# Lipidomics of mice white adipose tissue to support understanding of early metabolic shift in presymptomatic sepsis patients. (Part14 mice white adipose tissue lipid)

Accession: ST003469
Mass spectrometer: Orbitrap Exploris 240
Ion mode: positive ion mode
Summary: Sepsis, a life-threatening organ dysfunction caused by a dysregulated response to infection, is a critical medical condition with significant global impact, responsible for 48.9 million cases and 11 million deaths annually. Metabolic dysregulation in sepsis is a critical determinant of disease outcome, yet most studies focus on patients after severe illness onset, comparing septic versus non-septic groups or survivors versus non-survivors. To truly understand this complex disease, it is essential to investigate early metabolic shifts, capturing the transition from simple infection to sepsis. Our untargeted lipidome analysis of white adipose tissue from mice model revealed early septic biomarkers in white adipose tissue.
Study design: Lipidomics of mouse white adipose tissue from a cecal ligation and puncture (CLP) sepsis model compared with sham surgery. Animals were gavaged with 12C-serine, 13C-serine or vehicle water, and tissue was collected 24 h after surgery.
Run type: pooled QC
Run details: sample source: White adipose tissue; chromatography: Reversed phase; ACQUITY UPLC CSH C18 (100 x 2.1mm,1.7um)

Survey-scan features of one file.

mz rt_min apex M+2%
703.482 13.22 2.1e6 -
772.585 13.22 2.0e6 -
678.603 13.23 7.7e6 -
624.237 13.23 4.9e6 -
625.237 13.23 3.3e6 -
1029.283 13.23 2.6e6 -
1088.326 13.23 2.0e6 -
878.302 13.23 2.0e6 -
1148.306 13.23 1.8e6 -
664.458 13.23 1.8e6 -
788.617 13.23 1.7e6 -
1150.305 13.23 1.7e6 -
615.495 13.23 7.9e5 -
834.257 13.24 4.0e6 75
1105.173 13.24 2.8e6 60
1011.325 13.24 1.8e6 -
852.624 13.24 1.5e6 -
776.574 13.24 1.4e6 -
801.589 13.24 1.3e6 -
766.571 13.24 1.2e6 -
659.545 13.24 8.4e5 -
1162.227 13.25 2.4e6 -
1161.234 13.25 2.1e6 -
1104.173 13.25 1.9e6 -
1010.324 13.25 1.6e6 -
1050.205 13.25 1.5e6 -
810.719 13.25 9.0e5 -
773.654 13.27 3.3e6 -
799.669 13.27 3.2e6 -
821.604 13.27 1.5e6 -
660.555 13.27 1.2e6 -
810.600 13.27 1.2e6 -
403.284 13.27 1.1e6 -
802.247 13.27 1.0e6 -
825.232 13.27 7.6e5 -
637.482 13.28 3.6e6 -
952.264 13.28 2.3e6 62
653.454 13.28 1.9e6 -
834.611 13.28 1.1e6 -
808.593 13.28 9.9e5 -
1028.180 13.28 9.7e5 -
892.659 13.28 8.3e5 -
629.196 13.28 7.2e5 -
861.632 13.28 7.0e5 -
1352.406 13.28 6.9e5 -
704.213 13.28 6.7e5 -
783.326 13.28 6.4e5 -
1012.266 13.29 7.7e6 75
1296.343 13.29 5.8e6 -
790.584 13.29 1.5e6 -
1238.263 13.29 1.3e6 -
821.478 13.29 1.2e6 -
775.909 13.29 1.1e6 -
1353.405 13.29 1.1e6 74
797.587 13.29 1.1e6 -
779.243 13.29 1.1e6 -
813.685 13.29 1.1e6 -
811.602 13.29 9.7e5 -
828.985 13.29 8.5e5 -
776.617 13.29 8.4e5 -
759.226 13.29 7.6e5 -
832.235 13.29 7.0e5 -
750.220 13.29 6.8e5 -
536.613 13.30 7.6e6 -
1222.326 13.30 4.0e6 -
1027.283 13.30 3.7e6 -
642.546 13.30 3.0e6 -
777.574 13.30 1.2e6 -
817.605 13.30 1.1e6 -
785.582 13.30 1.1e6 -
756.560 13.30 7.8e5 -
779.458 13.30 6.5e5 -
596.525 13.31 4.0e6 -
601.480 13.31 2.2e6 -
1236.261 13.31 1.4e6 -
788.579 13.31 1.2e6 -
801.468 13.31 8.9e5 -
899.661 13.31 8.0e5 -
836.114 13.31 7.4e5 -
690.567 13.32 8.5e5 -
850.625 13.32 7.5e5 -
766.234 13.32 6.8e5 -
804.927 13.32 6.6e5 -
663.575 13.33 2.9e6 -
667.528 13.33 2.3e6 -
983.259 13.33 2.1e6 -
830.612 13.33 9.5e5 -
683.500 13.33 7.6e5 -
652.587 13.33 7.1e5 -
1178.191 13.33 6.9e5 -
627.496 13.34 2.9e6 -
982.257 13.34 2.0e6 -
650.572 13.34 1.3e6 -
652.552 13.34 1.2e6 -
643.470 13.34 9.9e5 -
605.585 13.34 9.9e5 -
1179.194 13.34 9.6e5 61
782.466 13.34 8.5e5 -
809.596 13.34 8.0e5 -
852.374 13.34 7.4e5 -
